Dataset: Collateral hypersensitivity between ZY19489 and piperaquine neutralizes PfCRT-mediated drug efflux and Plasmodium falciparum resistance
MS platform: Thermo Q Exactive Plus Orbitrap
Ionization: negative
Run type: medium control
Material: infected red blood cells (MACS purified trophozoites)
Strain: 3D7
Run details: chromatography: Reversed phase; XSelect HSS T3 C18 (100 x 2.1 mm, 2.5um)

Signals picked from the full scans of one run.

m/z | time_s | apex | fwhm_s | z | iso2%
338.176 | 1129 | 6.1e4 | 9 | - | -
264.162 | 1129 | 1.4e5 | 9 | 1 | -
302.154 | 1129 | 6.5e4 | 9 | - | -
269.188 | 1129 | 6.5e4 | 10 | - | -
361.191 | 1129 | 5.6e4 | 15 | - | -
295.204 | 1130 | 5.6e5 | 11 | 1 | -
353.050 | 1130 | 1.8e5 | 8 | 1 | -
389.259 | 1130 | 6.3e4 | 15 | - | -
369.314 | 1130 | 5.8e4 | 13 | - | -
413.304 | 1131 | 6.2e5 | 6 | 1 | -
331.181 | 1131 | 2.1e5 | 12 | 1 | 31
291.173 | 1131 | 1.5e5 | 5 | - | -
522.357 | 1131 | 7.4e4 | 9 | - | -
401.340 | 1131 | 4.4e5 | 8 | 1 | -
377.296 | 1131 | 1.2e5 | 6 | 1 | 35
348.196 | 1131 | 1.1e5 | 8 | - | -
354.303 | 1131 | 7.9e4 | 11 | - | -
336.183 | 1131 | 6.2e4 | 11 | - | -
282.149 | 1132 | 6.1e5 | 5 | 1 | 34
292.178 | 1132 | 3.3e5 | 6 | 1 | -
358.206 | 1132 | 7.8e4 | 10 | - | -
327.267 | 1132 | 6.6e4 | 12 | - | -
252.161 | 1132 | 2.5e5 | 10 | 1 | -
473.325 | 1132 | 2.3e5 | 6 | 1 | -
487.341 | 1133 | 6.2e5 | 4 | 1 | -
322.165 | 1133 | 2.7e5 | 5 | 1 | -
536.372 | 1133 | 1.0e5 | 6 | 1 | -
344.194 | 1133 | 9.6e4 | 5 | - | -
360.183 | 1133 | 9.0e4 | 6 | - | -
484.341 | 1133 | 8.7e4 | 5 | - | -
279.149 | 1133 | 8.6e4 | 5 | - | -
336.150 | 1133 | 7.4e4 | 5 | - | -
470.325 | 1133 | 6.5e4 | 5 | - | -
489.297 | 1133 | 5.8e4 | 4 | - | -
359.187 | 1133 | 5.7e4 | 5 | - | -
481.330 | 1134 | 6.0e5 | 4 | 1 | -
467.314 | 1134 | 3.0e5 | 5 | 1 | -
537.356 | 1134 | 2.4e5 | 5 | 1 | -
543.367 | 1134 | 1.3e5 | 6 | 1 | -
357.277 | 1134 | 1.3e5 | 7 | - | -
521.361 | 1134 | 1.3e5 | 5 | 1 | -
438.108 | 1134 | 1.1e5 | 5 | - | -
539.372 | 1134 | 1.0e5 | 7 | - | -
276.138 | 1134 | 1.0e5 | 5 | - | -
503.312 | 1134 | 1.0e5 | 4 | - | -
553.388 | 1134 | 7.8e4 | 5 | - | -
525.393 | 1134 | 6.3e4 | 5 | - | -
298.120 | 1134 | 6.1e4 | 5 | - | -
254.213 | 1134 | 5.9e4 | 7 | - | -
360.202 | 1134 | 5.8e4 | 7 | - | -
523.377 | 1134 | 1.2e5 | 5 | 1 | -
469.330 | 1134 | 1.2e5 | 7 | 1 | -
430.205 | 1134 | 8.3e4 | 7 | - | -
341.987 | 1134 | 7.2e4 | 5 | - | -
374.179 | 1134 | 6.4e4 | 5 | - | -
266.213 | 1135 | 3.5e5 | 7 | 1 | -
341.210 | 1135 | 2.3e5 | 7 | 1 | -
350.235 | 1135 | 1.9e5 | 7 | 1 | -
519.346 | 1135 | 1.2e5 | 4 | - | -
429.209 | 1135 | 7.3e4 | 6 | - | -
328.251 | 1135 | 6.1e4 | 10 | - | -
402.213 | 1135 | 6.3e5 | 6 | 1 | -
580.472 | 1135 | 2.0e5 | 5 | 1 | -
314.154 | 1135 | 1.4e5 | 6 | - | -
360.294 | 1135 | 1.3e5 | 12 | - | -
593.383 | 1135 | 5.9e4 | 5 | - | -
401.216 | 1136 | 3.1e5 | 6 | 1 | 35
388.272 | 1136 | 2.6e5 | 5 | 1 | -
338.272 | 1136 | 8.6e4 | 8 | - | -
551.372 | 1136 | 6.0e4 | 7 | - | -
325.215 | 1137 | 2.3e5 | 18 | - | -
420.277 | 1137 | 1.5e5 | 5 | 1 | -
281.188 | 1137 | 1.3e5 | 25 | - | -
354.266 | 1137 | 7.7e4 | 6 | - | -
422.293 | 1137 | 6.6e4 | 5 | - | -
317.165 | 1137 | 6.5e4 | 7 | - | -
426.324 | 1137 | 6.0e4 | 9 | - | -
540.404 | 1137 | 5.6e4 | 9 | - | -
382.261 | 1137 | 5.5e4 | 6 | - | -
370.261 | 1137 | 2.9e5 | 6 | 1 | -
257.188 | 1137 | 2.7e5 | 7 | 1 | -
293.165 | 1137 | 2.6e5 | 6 | 1 | 31
261.043 | 1137 | 1.5e5 | 51 | - | -
383.293 | 1137 | 1.1e5 | 5 | - | -
277.193 | 1137 | 9.5e4 | 13 | - | -
280.157 | 1137 | 8.3e4 | 27 | - | -
390.249 | 1137 | 6.8e4 | 10 | - | -
372.277 | 1137 | 6.8e4 | 9 | - | -
305.174 | 1137 | 5.9e4 | 4 | - | -
301.214 | 1138 | 3.6e5 | 6 | 1 | -
370.225 | 1138 | 3.5e5 | 6 | 1 | -
385.309 | 1138 | 3.2e5 | 8 | 1 | -
318.906 | 1138 | 2.1e5 | 5 | - | -
316.909 | 1138 | 1.6e5 | 5 | - | -
346.181 | 1138 | 1.3e5 | 6 | - | -
277.170 | 1138 | 1.3e5 | 5 | - | -
320.903 | 1138 | 1.1e5 | 5 | - | -
289.167 | 1138 | 1.0e5 | 25 | - | -
441.335 | 1138 | 1.0e5 | 7 | 1 | -
307.181 | 1138 | 8.5e4 | 17 | - | -
